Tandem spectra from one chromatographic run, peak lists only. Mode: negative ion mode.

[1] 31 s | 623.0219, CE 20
109.0665;0.899 / 122.0233;0.779 / 157.0345;0.542 / 175.0141;0.987 / 207.0221;0.385 / 325.9809;0.420 / 329.0023;0.366 / 335.0123;0.768 / 353.0026;0.649 / 359.0070;0.999 / 377.9966;0.470 / 386.0011;0.318 / 387.0255;1.000 / 401.9872;0.457 / 416.9767;0.691 / 420.0754;0.408 / 432.9881;0.302 / 458.9970;0.494 / 465.2613;0.426 / 496.0562;0.302 / 499.0042;0.672 / 562.9706;0.472

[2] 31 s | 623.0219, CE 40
274.9955;0.547 / 296.0384;0.238 / 296.9846;0.498 / 305.0354;0.347 / 307.0221;0.673 / 320.9742;0.808 / 346.9763;0.348 / 350.9857;0.249 / 356.9919;0.445 / 380.7317;0.207 / 390.9561;0.970 / 392.9718;0.262 / 399.0058;0.491 / 413.0306;0.816 / 413.9717;0.212 / 414.9883;0.507 / 415.9877;0.302 / 417.7615;0.396 / 504.6960;0.203 / 540.9910;1.000 / 541.0166;0.266 / 558.0989;0.340

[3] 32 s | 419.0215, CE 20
146.1005;0.105 / 147.8778;0.069 / 155.0054;0.198 / 162.9790;0.229 / 182.9902;0.590 / 189.8209;0.117 / 191.2070;0.106 / 217.9307;0.209 / 236.9918;0.180 / 247.0141;0.570 / 256.0447;0.082 / 257.0016;1.000 / 266.9771;0.326 / 289.2806;0.085 / 300.3009;0.992 / 311.6654;0.073 / 329.1587;0.276 / 338.9714;0.893 / 370.4499;0.072 / 378.9767;0.725 / 388.8061;0.082 / 403.0216;0.072

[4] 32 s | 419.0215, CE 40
100.0851;0.101 / 106.9645;0.117 / 114.1245;0.093 / 118.8978;0.149 / 134.1222;0.109 / 180.8842;0.109 / 205.1390;0.486 / 228.8657;0.093 / 230.0269;0.087 / 234.9946;1.000 / 250.0063;0.963 / 259.9369;0.086 / 268.0200;0.236 / 280.1818;0.272 / 298.6995;0.099 / 343.0390;0.078 / 343.8444;0.109 / 354.7211;0.117 / 362.1325;0.109 / 412.0829;0.097 / 412.4145;0.109 / 412.9371;0.086

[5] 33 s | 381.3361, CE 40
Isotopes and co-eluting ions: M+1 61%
103.9767;0.066 / 160.9864;0.367 / 172.0195;0.338 / 186.9786;0.170 / 188.9931;0.493 / 191.9919;0.588 / 194.9818;0.630 / 196.9982;1.000 / 197.0391;0.066 / 199.9443;0.350 / 206.1809;0.066 / 238.9916;0.726 / 255.7666;0.048 / 289.0027;0.103 / 300.8600;0.048 / 302.8231;0.048 / 320.2054;0.057 / 328.2495;0.176 / 352.9358;0.048 / 355.2932;0.105 / 358.8584;0.048 / 365.3705;0.138

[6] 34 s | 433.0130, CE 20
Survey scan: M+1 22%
112.9835;0.119 / 150.0846;0.080 / 150.8437;0.110 / 168.1599;0.859 / 186.9976;0.939 / 196.9512;0.090 / 242.9990;0.646 / 266.9848;0.615 / 269.9934;0.708 / 281.9012;0.075 / 306.0020;0.470 / 306.9687;1.000 / 307.0060;0.085 / 326.9868;0.675 / 328.2687;0.288 / 332.9867;0.591 / 358.2899;0.178 / 393.0474;0.105 / 394.4686;0.080 / 407.0026;0.080 / 409.4670;0.116 / 421.2302;0.085

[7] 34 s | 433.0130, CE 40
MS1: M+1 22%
112.8985;0.043 / 128.9954;0.443 / 178.9899;0.425 / 199.8748;0.038 / 216.9886;0.227 / 240.9857;1.000 / 250.9932;0.232 / 252.9332;0.035 / 260.0995;0.068 / 262.8880;0.049 / 267.7241;0.032 / 272.9894;0.190 / 306.3119;0.035 / 324.9960;0.387 / 325.0385;0.031 / 351.6632;0.032 / 383.3547;0.035 / 392.9923;0.097 / 403.2310;0.032 / 410.2427;0.101 / 420.2182;0.378 / 424.9345;0.041

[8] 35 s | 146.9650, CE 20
107.0257;0.273 / 112.0725;0.227 / 112.9798;0.273 / 115.1482;0.319 / 135.0297;1.000 / 137.8521;0.636 / 140.9017;0.273

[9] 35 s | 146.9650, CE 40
119.1292;0.158 / 133.0430;0.195 / 138.1248;1.000 / 139.0589;0.065 / 144.9919;0.046

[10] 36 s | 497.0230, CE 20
158.9849;0.446 / 173.0430;0.192 / 198.9774;0.364 / 200.9478;0.128 / 205.0087;0.784 / 222.1129;0.113 / 258.8003;0.124 / 265.3062;0.133 / 273.0173;0.445 / 294.2285;0.424 / 301.0056;0.793 / 318.3109;0.129 / 321.0153;0.819 / 322.9945;0.767 / 354.9913;1.000 / 355.0147;0.245 / 372.9903;0.297 / 375.2229;0.235 / 413.0015;0.300 / 430.9824;0.387 / 448.9658;0.113 / 452.9948;0.515

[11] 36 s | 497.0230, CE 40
111.0018;1.000 / 161.9951;0.076 / 167.9713;0.212 / 202.9942;0.963 / 216.8080;0.080 / 216.9872;0.138 / 246.9771;0.363 / 272.9948;0.370 / 276.9903;0.374 / 286.9946;0.561 / 288.2112;0.085 / 292.9824;0.312 / 304.9932;0.381 / 306.8780;0.098 / 308.9716;0.855 / 327.1736;0.111 / 331.2423;0.085 / 353.3044;0.789 / 357.0031;0.193 / 393.3301;0.316 / 409.4968;0.083 / 433.2236;0.089

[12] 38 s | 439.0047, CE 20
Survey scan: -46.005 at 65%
112.9816;0.497 / 116.9685;0.114 / 121.9926;0.660 / 127.9106;0.205 / 154.9940;0.323 / 163.0003;0.192 / 164.9950;0.725 / 173.0380;1.000 / 192.9904;0.505 / 274.9933;0.678 / 278.3458;0.079 / 279.0210;0.876 / 282.9954;0.184 / 283.3156;0.077 / 288.9677;0.525 / 312.0192;0.217 / 318.9993;0.583 / 338.9825;0.563 / 343.9796;0.284 / 354.9768;0.249 / 393.2622;0.108 / 414.0612;0.074

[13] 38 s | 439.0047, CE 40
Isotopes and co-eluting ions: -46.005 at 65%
115.8506;0.206 / 120.0759;0.128 / 125.9014;0.147 / 132.9892;0.352 / 159.1579;0.128 / 164.1707;0.147 / 166.0201;0.167 / 172.7985;0.158 / 204.1894;0.204 / 238.9896;1.000 / 258.1240;0.147 / 266.9856;0.916 / 292.6794;0.177 / 312.0891;0.247 / 323.1300;0.369 / 325.3900;0.128 / 329.1764;0.147 / 337.1915;0.138 / 339.0257;0.174 / 380.9895;0.158 / 392.6546;0.208 / 429.8724;0.128

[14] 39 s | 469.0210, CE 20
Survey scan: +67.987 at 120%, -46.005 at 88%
104.8466;0.077 / 139.0168;0.500 / 145.9773;0.074 / 181.0856;0.470 / 216.9892;0.554 / 217.0231;0.105 / 254.0791;0.082 / 262.0016;0.991 / 266.9800;0.269 / 267.1556;0.094 / 267.2078;0.092 / 275.0047;0.417 / 284.9914;0.757 / 304.9985;0.436 / 310.9939;0.362 / 337.9709;0.161 / 349.0082;0.094 / 377.8540;0.199 / 388.9873;0.419 / 416.7539;0.082 / 428.9954;1.000 / 445.2319;0.256

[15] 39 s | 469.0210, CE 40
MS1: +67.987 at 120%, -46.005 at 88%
157.0038;0.808 / 169.0305;0.070 / 178.8373;0.148 / 180.1551;0.136 / 190.9947;0.641 / 249.1377;0.183 / 249.2934;0.089 / 250.8915;0.070 / 264.9845;0.450 / 271.0910;0.067 / 278.9869;0.160 / 284.9984;1.000 / 297.0368;0.154 / 300.9203;0.082 / 305.9589;0.068 / 315.8160;0.082 / 318.1124;0.062 / 320.0065;0.771 / 346.4021;0.051 / 368.8536;0.203 / 416.2722;0.085 / 443.8756;0.228

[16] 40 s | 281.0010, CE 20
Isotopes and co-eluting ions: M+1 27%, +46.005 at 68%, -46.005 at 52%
118.8523;0.060 / 134.9167;0.108 / 138.0318;0.108 / 138.9318;0.060 / 146.8102;0.066 / 162.8947;0.054 / 163.0141;0.914 / 167.0295;0.048 / 178.8141;0.198 / 185.1738;0.102 / 186.8334;0.048 / 198.1141;0.061 / 200.9970;0.187 / 204.9927;1.000 / 206.2558;0.048 / 207.1405;0.084 / 237.8221;0.066 / 241.1255;0.206 / 243.9102;0.065 / 244.1745;0.060 / 266.0713;0.090 / 266.2981;0.060

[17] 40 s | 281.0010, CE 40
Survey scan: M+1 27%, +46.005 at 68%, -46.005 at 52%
103.8656;0.065 / 115.8746;0.131 / 121.1297;0.054 / 130.1382;0.066 / 139.9500;0.053 / 143.9842;0.060 / 144.9541;0.060 / 149.1533;0.071 / 160.1331;0.060 / 166.9906;1.000 / 178.1777;0.065 / 185.9695;0.065 / 203.1122;0.047 / 222.1647;0.048 / 239.1751;0.077 / 239.8316;0.095 / 248.2771;0.107 / 252.9443;0.100 / 270.7762;0.059 / 274.8130;0.089 / 277.0133;0.083 / 278.9088;0.053

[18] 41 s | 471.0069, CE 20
125.8975;0.094 / 160.8908;0.103 / 162.9568;0.116 / 179.8244;0.122 / 221.1709;0.086 / 235.7730;0.104 / 242.9824;0.394 / 245.7199;0.190 / 246.9839;0.223 / 252.9923;0.404 / 255.9445;0.077 / 261.1482;0.068 / 267.0057;0.784 / 272.1235;0.134 / 302.9877;1.000 / 326.9888;0.434 / 336.9898;0.526 / 383.1710;0.193 / 390.9806;0.128 / 391.0177;0.250 / 393.2163;0.091 / 402.9963;0.275

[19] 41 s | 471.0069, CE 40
104.9933;0.823 / 120.9729;0.063 / 163.9258;0.085 / 180.1654;0.062 / 200.0174;0.085 / 219.0018;0.526 / 230.9866;1.000 / 239.1974;0.392 / 240.9905;0.395 / 254.9721;0.072 / 254.9928;0.265 / 264.9866;0.458 / 281.7436;0.081 / 284.9917;0.076 / 316.2239;0.077 / 329.9279;0.104 / 343.9035;0.299 / 362.7466;0.072 / 362.9022;0.349 / 403.1124;0.067 / 415.9948;0.063 / 447.4422;0.060

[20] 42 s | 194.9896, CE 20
134.9864;1.000 / 138.8820;0.020 / 143.9763;0.032 / 148.8813;0.023 / 151.1557;0.024 / 152.0416;0.019 / 167.8348;0.085 / 168.9259;0.027 / 174.9118;0.031 / 180.2255;0.031 / 182.8578;0.023

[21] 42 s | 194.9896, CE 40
100.9356;1.000 / 101.1262;0.240 / 105.0673;0.280 / 109.1002;0.280 / 112.0218;0.253 / 123.9894;0.640 / 129.9119;0.200 / 131.0000;0.320 / 133.9532;0.479 / 134.0981;0.245 / 148.0006;0.320 / 149.1490;0.206 / 149.1830;0.320 / 156.8025;0.320 / 157.1380;0.240 / 157.8102;0.627 / 162.1368;0.280 / 164.0237;0.240 / 169.9675;0.320 / 176.8945;0.281 / 186.1913;0.320 / 190.8466;0.240

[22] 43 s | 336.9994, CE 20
111.1103;0.081 / 131.8929;0.076 / 134.8802;0.067 / 139.0015;0.086 / 147.0968;0.095 / 158.0852;0.203 / 183.2062;0.100 / 184.0165;0.086 / 193.8651;0.063 / 201.1449;0.106 / 205.2335;0.129 / 205.9613;0.212 / 208.9812;0.472 / 208.9996;0.299 / 213.0119;1.000 / 242.9858;0.912 / 248.9706;0.443 / 271.3028;0.067 / 276.9944;0.322 / 297.7683;0.097 / 299.0235;0.119 / 327.9035;0.091

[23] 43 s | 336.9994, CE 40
116.9963;1.000 / 119.0116;0.060 / 139.0876;0.081 / 142.8522;0.047 / 144.8818;0.093 / 149.9781;0.041 / 158.9606;0.041 / 173.8558;0.038 / 177.1489;0.038 / 178.0478;0.034 / 199.2511;0.038 / 203.1915;0.034 / 210.1033;0.045 / 239.9949;0.987 / 278.7454;0.039 / 281.8530;0.055 / 290.1801;0.038 / 296.9410;0.068 / 303.9295;0.064 / 304.7683;0.049 / 312.7563;0.041 / 315.0953;0.034

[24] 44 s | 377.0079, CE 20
116.0790;0.118 / 120.0569;0.134 / 125.0878;0.122 / 140.9966;0.184 / 154.1064;0.125 / 155.8202;0.162 / 166.9815;0.684 / 189.8297;0.140 / 201.2238;0.399 / 210.9995;0.627 / 212.9972;0.989 / 227.2827;0.103 / 250.9699;0.321 / 288.9938;0.916 / 292.2804;0.140 / 292.9606;0.831 / 307.7679;0.197 / 316.9691;1.000 / 325.7978;0.149 / 337.2681;0.221 / 358.9967;0.310 / 359.4254;0.140

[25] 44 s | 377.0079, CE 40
110.0449;0.168 / 130.1657;0.246 / 134.8479;0.657 / 143.1016;0.226 / 149.8632;0.227 / 153.1626;0.207 / 174.0943;0.246 / 181.8267;0.379 / 198.0407;0.226 / 206.2059;0.185 / 214.7804;0.185 / 215.9182;0.371 / 224.9969;1.000 / 233.2388;0.287 / 240.9474;0.206 / 253.8464;0.273 / 275.7244;0.472 / 275.8514;0.206 / 276.9323;0.351 / 322.6552;0.186 / 353.1056;0.410 / 359.0889;0.185

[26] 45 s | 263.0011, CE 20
106.8459;0.082 / 107.9159;0.047 / 110.1158;0.091 / 111.1029;0.141 / 116.9961;1.000 / 139.0097;0.065 / 144.8328;0.088 / 147.1601;0.065 / 154.9491;0.054 / 162.7971;0.071 / 172.1175;0.041 / 173.8072;0.053 / 185.0524;0.059 / 186.9427;0.071 / 194.9878;0.803 / 203.8812;0.060 / 214.9552;0.053 / 224.8311;0.112 / 227.8596;0.106 / 239.2665;0.042 / 253.7965;0.060 / 260.9637;0.048

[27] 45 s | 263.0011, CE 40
111.8922;0.080 / 113.1276;0.106 / 121.0800;0.045 / 127.0842;0.063 / 128.9944;1.000 / 130.0824;0.071 / 142.9644;0.080 / 154.9794;0.097 / 157.1379;0.044 / 162.1810;0.044 / 163.1299;0.044 / 167.8033;0.088 / 171.2026;0.088 / 171.9859;0.045 / 174.7968;0.071 / 181.7878;0.071 / 201.7667;0.080 / 206.8504;0.071 / 214.0083;0.089 / 225.0500;0.044 / 225.9951;0.124 / 257.1628;0.057

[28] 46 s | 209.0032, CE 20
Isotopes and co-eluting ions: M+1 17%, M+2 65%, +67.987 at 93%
106.0746;0.229 / 111.9180;0.102 / 123.9207;0.108 / 130.9642;0.115 / 140.9938;0.577 / 151.0914;0.159 / 154.0718;0.201 / 156.0677;0.147 / 156.9358;0.157 / 159.1097;0.102 / 159.9792;0.143 / 160.0496;0.143 / 160.9927;0.982 / 164.8487;0.105 / 169.2023;0.172 / 173.9842;0.130 / 184.8875;0.172 / 193.9764;0.115 / 201.9025;0.113 / 203.0726;0.203 / 204.7805;1.000 / 206.2155;0.101

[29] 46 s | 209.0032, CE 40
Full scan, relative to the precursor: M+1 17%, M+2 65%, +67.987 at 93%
101.1208;0.449 / 118.1408;0.445 / 146.0950;0.446 / 152.1781;0.834 / 165.2103;0.340 / 171.9358;0.556 / 174.8106;0.389 / 175.0313;0.509 / 179.8753;1.000 / 180.0016;0.780 / 186.1450;0.334 / 194.2428;0.556 / 195.2327;0.335 / 197.0927;0.333 / 199.1727;0.449 / 200.0219;0.333 / 202.9388;0.444 / 205.2484;0.444

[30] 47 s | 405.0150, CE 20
118.9938;0.486 / 119.0191;0.042 / 134.8722;0.040 / 166.8544;0.035 / 170.9846;0.487 / 173.0545;0.035 / 181.1930;0.062 / 221.8850;0.050 / 240.9903;0.470 / 254.9823;0.265 / 260.9932;1.000 / 261.0259;0.085 / 283.8542;0.035 / 300.1850;0.052 / 325.1173;0.044 / 332.9403;0.045 / 333.8481;0.042 / 349.7556;0.037 / 365.4149;0.057 / 368.7455;0.045 / 396.8557;0.671 / 396.9237;0.092

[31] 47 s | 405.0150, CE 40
104.9932;1.000 / 108.0640;0.175 / 135.0027;0.910 / 138.1829;0.169 / 154.9967;0.097 / 160.9847;0.445 / 165.1434;0.127 / 186.0661;0.303 / 224.1799;0.104 / 230.7340;0.552 / 234.9785;0.529 / 240.9938;0.806 / 241.1746;0.110 / 259.2838;0.399 / 268.8175;0.097 / 268.9820;0.560 / 276.8629;0.201 / 303.1923;0.104 / 311.7697;0.182 / 365.2487;0.136 / 369.7542;0.098 / 402.4844;0.130

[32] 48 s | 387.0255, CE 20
102.0810;0.148 / 103.8981;0.092 / 162.9923;0.429 / 174.9976;0.524 / 209.2625;0.123 / 220.7677;0.141 / 222.9958;0.805 / 236.9923;0.727 / 239.0319;0.457 / 242.9945;0.834 / 243.0567;0.093 / 243.2735;0.153 / 253.1767;0.425 / 264.8817;0.332 / 272.6976;0.107 / 279.9316;0.110 / 287.0062;0.443 / 299.0957;0.119 / 329.3089;0.150 / 342.9802;1.000 / 352.7926;0.175 / 366.9725;0.623

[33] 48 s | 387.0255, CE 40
103.9946;0.039 / 145.0381;0.223 / 156.9594;0.048 / 183.1447;0.059 / 184.1864;0.059 / 185.0792;0.043 / 187.0146;0.256 / 194.1217;0.055 / 222.9998;1.000 / 238.9867;0.232 / 253.9793;0.039 / 255.2386;0.043 / 286.8202;0.036 / 298.1764;0.039 / 300.1669;0.047 / 304.2344;0.043 / 328.1239;0.043 / 342.7107;0.035 / 368.3050;0.059 / 371.1588;0.126 / 372.9635;0.035 / 374.0444;0.039

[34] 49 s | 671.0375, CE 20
112.9837;0.396 / 138.0646;0.464 / 157.0487;0.414 / 210.9813;0.623 / 332.0011;0.451 / 349.0277;0.176 / 377.0225;0.404 / 379.0202;0.363 / 381.0298;0.472 / 401.4778;0.952 / 411.0134;0.295 / 425.7988;0.309 / 460.9724;0.283 / 466.9961;1.000 / 469.3154;0.209 / 477.9671;0.639 / 488.9984;0.181 / 540.9686;0.266 / 542.9895;0.423 / 593.0115;0.298 / 611.1090;0.316 / 650.9678;0.835

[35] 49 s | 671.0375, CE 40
187.0001;0.202 / 241.0974;0.237 / 243.9900;0.351 / 244.9960;1.000 / 311.9979;0.822 / 322.0188;0.565 / 324.9813;0.311 / 326.9820;0.825 / 340.9878;0.257 / 364.9764;0.253 / 382.9818;0.509 / 399.0010;0.413 / 402.9943;0.532 / 407.0465;0.427 / 421.0428;0.310 / 421.9810;0.511 / 423.9948;0.430 / 447.0159;0.995 / 468.9710;0.371 / 523.0364;0.516 / 530.9797;0.423 / 630.9837;0.200

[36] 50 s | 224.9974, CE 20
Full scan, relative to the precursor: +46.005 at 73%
102.1162;0.119 / 102.9646;0.104 / 116.0004;0.195 / 117.9029;0.222 / 120.8505;0.143 / 121.9384;0.104 / 127.8399;0.117 / 127.9015;0.133 / 136.9799;0.105 / 139.8554;0.156 / 152.0417;0.104 / 166.8559;0.157 / 171.1753;0.169 / 175.1279;0.119 / 178.1041;0.194 / 186.8999;0.169 / 188.9732;0.106 / 196.8146;0.158 / 205.1986;0.104 / 212.8415;1.000 / 218.7782;0.117 / 222.8285;0.106

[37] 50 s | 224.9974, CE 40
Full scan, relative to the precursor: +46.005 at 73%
102.8875;0.087 / 103.9442;0.099 / 104.0860;0.086 / 109.8641;0.086 / 110.1412;0.062 / 113.0204;0.136 / 113.1186;0.089 / 119.1064;0.149 / 124.8389;1.000 / 131.0876;0.148 / 133.9612;0.210 / 140.1517;0.281 / 162.9879;0.148 / 165.0628;0.099 / 176.9685;0.089 / 194.1944;0.136 / 204.8551;0.148 / 207.9218;0.102 / 215.1781;0.063 / 221.0210;0.062 / 221.8850;0.086 / 222.0818;0.099

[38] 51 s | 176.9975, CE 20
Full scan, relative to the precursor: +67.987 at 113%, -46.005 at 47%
101.1243;0.630 / 103.0067;0.540 / 109.1183;1.000 / 121.9423;0.810 / 125.1380;0.544 / 131.1751;0.450 / 136.9189;0.723 / 138.9032;0.451 / 143.9510;0.541 / 151.1769;0.450 / 165.1432;0.630 / 171.0522;0.540 / 171.9130;0.810

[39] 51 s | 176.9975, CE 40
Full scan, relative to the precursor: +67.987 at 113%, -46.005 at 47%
110.9784;0.418 / 116.0032;0.445 / 118.0714;0.294 / 121.0901;0.294 / 127.0509;0.353 / 129.9397;0.721 / 134.8900;0.445 / 145.9857;0.706 / 147.0842;0.596 / 156.0942;0.497 / 159.8869;0.647 / 161.0981;0.715 / 161.9375;0.294 / 163.9614;0.354 / 166.1321;0.588 / 175.1141;1.000

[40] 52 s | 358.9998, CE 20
100.1269;0.048 / 110.9919;0.081 / 141.9767;0.048 / 158.9212;0.066 / 187.0140;0.061 / 194.7859;0.061 / 230.9833;0.399 / 240.0200;0.052 / 244.9797;0.735 / 245.0243;1.000 / 250.9961;0.114 / 254.9833;0.065 / 255.0788;0.061 / 274.7324;0.056 / 281.2419;0.104 / 320.7703;0.540 / 320.8093;0.079 / 324.3623;0.052 / 327.9161;0.044 / 331.0213;0.509 / 337.2809;0.087 / 338.1050;0.056

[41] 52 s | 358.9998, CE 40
101.0408;0.058 / 110.9527;0.254 / 135.1348;0.081 / 138.1175;0.190 / 141.1329;0.177 / 148.1783;0.063 / 148.9977;0.571 / 161.8130;0.063 / 167.0079;1.000 / 168.0001;0.081 / 169.1707;0.080 / 180.1602;0.160 / 192.0156;0.080 / 196.9024;0.069 / 212.1950;0.786 / 222.2322;0.281 / 222.8285;0.104 / 229.1051;0.086 / 236.9949;0.472 / 277.7272;0.063 / 334.6808;0.069 / 351.6763;0.075

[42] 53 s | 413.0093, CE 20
106.1069;0.411 / 106.1198;0.081 / 112.9854;0.376 / 169.0094;0.579 / 215.1169;0.075 / 232.9842;0.253 / 241.1404;0.205 / 242.9879;0.855 / 249.0067;1.000 / 249.0416;0.081 / 272.9971;0.682 / 276.9879;0.257 / 278.9712;0.391 / 304.0343;0.159 / 312.0072;0.289 / 313.0117;0.075 / 316.9854;0.553 / 344.2700;0.200 / 361.8629;0.401 / 367.2575;0.628 / 377.8407;0.084 / 379.8435;0.106

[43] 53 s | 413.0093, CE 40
112.9206;0.050 / 122.9965;0.063 / 132.9571;0.073 / 151.1000;0.069 / 155.9808;0.090 / 163.0500;0.077 / 163.9113;0.058 / 164.1528;0.084 / 166.9928;0.386 / 191.0111;0.260 / 198.0554;0.069 / 222.9963;1.000 / 247.0037;0.739 / 276.9790;0.318 / 277.0017;0.069 / 280.1000;0.080 / 288.9867;0.273 / 289.7183;0.065 / 313.2358;0.676 / 318.2798;0.054 / 397.2702;0.073 / 401.0697;0.089

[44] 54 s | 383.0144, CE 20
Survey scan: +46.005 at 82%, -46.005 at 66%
108.9888;0.491 / 121.0096;1.000 / 161.0893;0.121 / 163.8017;0.103 / 165.0048;0.280 / 181.0071;0.917 / 182.9871;0.404 / 190.9378;0.108 / 196.2054;0.146 / 228.9929;0.271 / 229.1735;0.152 / 231.1990;0.102 / 238.9657;0.265 / 252.9960;0.707 / 259.0052;0.602 / 259.0288;0.110 / 266.7182;0.102 / 266.9859;0.588 / 271.8185;0.157 / 278.9800;0.833 / 318.9066;0.102 / 322.9938;0.688

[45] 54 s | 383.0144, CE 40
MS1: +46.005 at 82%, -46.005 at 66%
101.0835;0.082 / 102.9951;1.000 / 104.0527;0.285 / 105.9601;0.074 / 114.0686;0.073 / 123.9468;0.098 / 132.8881;0.098 / 136.0654;0.076 / 150.1822;0.155 / 159.9572;0.147 / 195.8013;0.074 / 235.2928;0.122 / 248.2497;0.106 / 251.2882;0.074 / 258.1519;0.090 / 264.0929;0.073 / 280.1743;0.073 / 288.1699;0.090 / 291.8229;0.147 / 292.0130;0.130 / 296.0041;0.091 / 305.8192;0.082

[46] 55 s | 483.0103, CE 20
102.8941;0.121 / 210.9781;0.704 / 236.0066;0.223 / 252.9838;0.699 / 265.0515;0.112 / 270.7776;0.413 / 293.0013;0.605 / 309.0191;0.552 / 309.9806;0.467 / 310.9729;0.216 / 311.1071;0.086 / 318.9804;1.000 / 323.2800;0.099 / 334.9709;0.355 / 344.3926;0.099 / 353.0073;0.802 / 366.7384;0.258 / 422.3705;0.432 / 422.9930;0.427 / 442.3307;0.418 / 453.5374;0.095 / 463.9159;0.108

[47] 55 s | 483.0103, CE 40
137.0005;0.146 / 140.9940;0.320 / 149.0008;0.517 / 172.9983;0.565 / 217.0066;0.431 / 240.9902;0.473 / 244.9837;1.000 / 250.9921;0.469 / 252.9898;0.817 / 264.9896;0.365 / 268.9868;0.998 / 271.8471;0.065 / 280.9798;0.482 / 281.7552;0.070 / 290.9865;0.503 / 322.9884;0.300 / 332.0844;0.242 / 340.8467;0.083 / 358.0750;0.130 / 406.1195;0.130 / 420.9092;0.178 / 436.9294;0.111

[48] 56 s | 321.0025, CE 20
104.9461;0.189 / 121.9845;0.135 / 125.8897;0.129 / 126.0131;1.000 / 137.0165;0.086 / 150.8394;0.113 / 154.9921;0.761 / 165.8678;0.092 / 172.8865;0.099 / 180.9404;0.098 / 189.0640;0.086 / 189.2027;0.110 / 194.0006;0.086 / 197.0292;0.086 / 199.9492;0.381 / 207.7867;0.102 / 213.2484;0.268 / 213.7880;0.117 / 214.9883;0.807 / 216.9873;0.284 / 278.9146;0.099 / 299.0235;0.119

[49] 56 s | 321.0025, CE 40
115.0256;0.135 / 122.9965;0.112 / 128.9934;1.000 / 156.9245;0.541 / 173.8145;0.143 / 182.8486;0.096 / 200.0026;0.094 / 201.2048;0.709 / 220.8659;0.561 / 221.2434;0.246 / 239.7616;0.307 / 243.1705;0.094 / 247.8009;0.093 / 257.0805;0.234 / 266.1564;0.103 / 267.1044;0.163 / 274.8880;0.103 / 276.7935;0.102 / 281.9771;0.093 / 287.3560;0.102 / 287.8395;0.143 / 306.9694;0.255

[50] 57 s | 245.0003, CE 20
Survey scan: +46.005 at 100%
108.8606;0.330 / 110.1156;0.412 / 129.8525;0.660 / 138.0726;0.413 / 142.1216;0.383 / 144.8830;0.496 / 148.1486;0.248 / 148.1952;0.289 / 149.8121;0.579 / 151.1613;0.358 / 154.9188;0.453 / 160.8246;0.331 / 172.8213;1.000 / 172.9722;0.248 / 174.7831;0.289 / 192.0492;0.465 / 207.0805;0.577 / 207.1855;0.371 / 220.9176;0.330 / 225.0084;0.330 / 233.1379;0.289 / 233.8124;0.330

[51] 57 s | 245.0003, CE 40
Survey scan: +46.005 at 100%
110.0397;0.356 / 119.9655;0.048 / 121.0188;0.108 / 125.1380;0.054 / 128.9984;1.000 / 130.1022;0.078 / 130.8806;0.042 / 133.1496;0.066 / 135.1065;0.036 / 151.8317;0.060 / 156.9942;0.042 / 161.9686;0.048 / 165.9260;0.060 / 178.2056;0.060 / 180.8147;0.057 / 185.0414;0.042 / 196.8536;0.042 / 208.1174;0.270 / 213.0414;0.084 / 224.0812;0.037 / 232.7452;0.054 / 242.9917;0.096

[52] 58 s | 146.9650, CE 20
114.0391;1.000 / 116.8670;0.712 / 125.8351;0.436 / 125.9170;0.427 / 138.1584;0.926

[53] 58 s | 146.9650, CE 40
108.0243;1.000 / 108.8971;0.356 / 121.1144;0.769 / 129.1048;0.418 / 130.0144;0.412 / 136.9108;0.298 / 137.9092;0.353 / 138.0440;0.470

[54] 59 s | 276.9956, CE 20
103.9300;0.225 / 111.1103;0.099 / 116.8970;0.117 / 135.0054;0.090 / 149.0159;0.090 / 158.8467;0.126 / 164.1128;0.135 / 165.9876;1.000 / 169.0347;0.090 / 177.9138;0.533 / 191.2166;0.090 / 197.8206;0.090 / 205.1687;0.099 / 209.1117;0.099 / 212.0447;0.098 / 216.9888;0.775 / 217.8484;0.090 / 228.9892;1.000 / 229.0104;0.234 / 238.9924;0.090 / 262.9500;0.101 / 274.2831;0.090

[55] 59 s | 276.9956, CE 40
100.0170;0.061 / 100.8562;0.077 / 108.1363;0.160 / 113.8499;0.068 / 118.9928;0.446 / 119.0127;0.821 / 121.8732;0.062 / 128.9943;1.000 / 130.8647;0.091 / 130.9045;0.332 / 132.1153;0.215 / 132.8809;0.068 / 141.9353;0.130 / 164.9290;0.084 / 187.1519;0.106 / 197.9086;0.099 / 204.2236;0.170 / 214.0982;0.076 / 216.0605;0.107 / 220.9693;0.076 / 238.7613;0.068 / 274.1967;0.068

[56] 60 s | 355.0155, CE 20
100.0330;0.060 / 131.1371;0.052 / 155.0920;0.073 / 161.0099;0.068 / 190.9879;0.777 / 200.9527;0.048 / 216.9868;1.000 / 217.0436;0.056 / 226.8112;0.111 / 237.9508;0.047 / 244.9802;0.073 / 247.2865;0.047 / 275.8976;0.061 / 292.1318;0.107 / 293.2796;0.763 / 319.0246;0.051 / 323.9242;0.109 / 329.1620;0.047 / 331.9197;0.047 / 333.8494;0.055 / 337.2394;0.592 / 353.2559;0.052

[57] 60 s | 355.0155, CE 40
130.9408;0.066 / 133.1616;0.048 / 135.1065;0.053 / 140.9948;0.260 / 149.0089;0.071 / 164.9877;0.720 / 174.9742;1.000 / 179.9129;0.081 / 191.1060;0.067 / 195.7721;0.074 / 200.0362;0.052 / 202.9931;0.112 / 238.0205;0.067 / 264.0712;0.048 / 281.9304;0.109 / 283.3331;0.086 / 304.8411;0.048 / 306.1537;0.052 / 308.9217;0.095 / 309.9737;0.182 / 320.9650;0.143 / 331.1663;0.054

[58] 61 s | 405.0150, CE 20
123.0436;0.722 / 127.8949;0.086 / 133.1171;0.103 / 165.1745;0.134 / 205.0122;0.758 / 215.0104;0.215 / 229.0298;1.000 / 231.0933;0.132 / 233.0007;0.397 / 233.9561;0.106 / 239.0458;0.681 / 240.9831;0.683 / 254.9880;0.535 / 290.9810;0.443 / 300.9870;0.211 / 308.0607;0.081 / 329.1386;0.107 / 340.8349;0.411 / 359.2417;0.459 / 365.2845;0.099 / 366.9850;0.117 / 402.1776;0.109

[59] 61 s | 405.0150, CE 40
103.0281;0.049 / 161.0262;0.111 / 178.9955;0.370 / 190.9895;0.818 / 191.0387;0.059 / 205.0091;0.269 / 210.9966;0.336 / 224.8050;0.046 / 240.9863;1.000 / 255.2442;0.103 / 255.2791;0.457 / 258.9289;0.052 / 275.1359;0.059 / 276.9902;0.041 / 283.8605;0.037 / 317.2138;0.046 / 318.9810;0.126 / 320.0998;0.043 / 330.8256;0.296 / 338.9558;0.043 / 352.3481;0.084 / 389.4645;0.114

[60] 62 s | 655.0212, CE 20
112.9910;0.434 / 154.9909;0.239 / 159.0683;0.889 / 202.2026;0.540 / 216.9826;0.632 / 283.0075;0.483 / 336.9689;0.771 / 405.9944;0.356 / 413.0103;0.474 / 425.0244;0.374 / 428.0003;0.334 / 430.9923;1.000 / 462.9978;0.382 / 488.9996;0.256 / 489.0657;0.482 / 529.0652;0.497 / 531.0518;0.496 / 544.1251;0.534 / 549.0250;0.370 / 553.0243;0.595 / 554.9918;0.235 / 555.0966;0.359

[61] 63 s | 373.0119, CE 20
109.0648;0.495 / 160.8290;0.085 / 177.0119;0.274 / 228.9891;1.000 / 242.9895;0.348 / 248.9963;0.625 / 255.0166;0.171 / 260.1219;0.062 / 264.9871;0.144 / 266.9397;0.070 / 267.9996;0.085 / 268.9800;0.260 / 272.9672;0.362 / 272.9952;0.141 / 274.7036;0.059 / 278.8623;0.077 / 284.9855;0.348 / 313.0295;0.064 / 322.1795;0.242 / 329.8202;0.077 / 354.3872;0.066 / 355.0440;0.656

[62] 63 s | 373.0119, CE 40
108.9877;0.394 / 135.0266;0.806 / 138.1584;0.079 / 156.9158;0.118 / 161.0143;0.138 / 163.0698;0.806 / 171.0986;0.722 / 211.9423;0.494 / 217.8639;0.092 / 219.1384;0.086 / 227.8753;0.079 / 240.1763;0.092 / 247.0417;1.000 / 263.9997;0.092 / 264.9910;0.798 / 281.0146;0.079 / 289.0027;0.106 / 303.3315;0.092 / 317.7550;0.938 / 317.7989;0.099 / 341.1420;0.085 / 360.8568;0.085

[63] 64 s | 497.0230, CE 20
112.9870;1.000 / 153.0656;0.325 / 154.0632;0.807 / 179.0652;0.148 / 241.1795;0.280 / 242.9809;0.364 / 251.9776;0.119 / 255.0670;0.667 / 255.1948;0.522 / 294.9710;0.159 / 297.9910;0.569 / 326.7650;0.100 / 352.9754;0.325 / 361.9018;0.470 / 391.2025;0.156 / 392.9936;0.374 / 436.9972;0.219 / 437.0754;0.884 / 457.0640;0.534 / 481.9717;0.174 / 485.1218;0.131 / 485.1373;0.088

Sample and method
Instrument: Agilent 6560 Ion Mobility
Method: negative mode, DDA, reversed phase lipidomics
Run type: pooled QC
Sample: chromatography: Reversed phase; Thermo Hypersil GOLD aQ (100 x 2.1mm,1.9um); material: Kidney
Title: Hypertonic stress promotes intracellular lipid accumulation via glutamine anaplerosis
Accession: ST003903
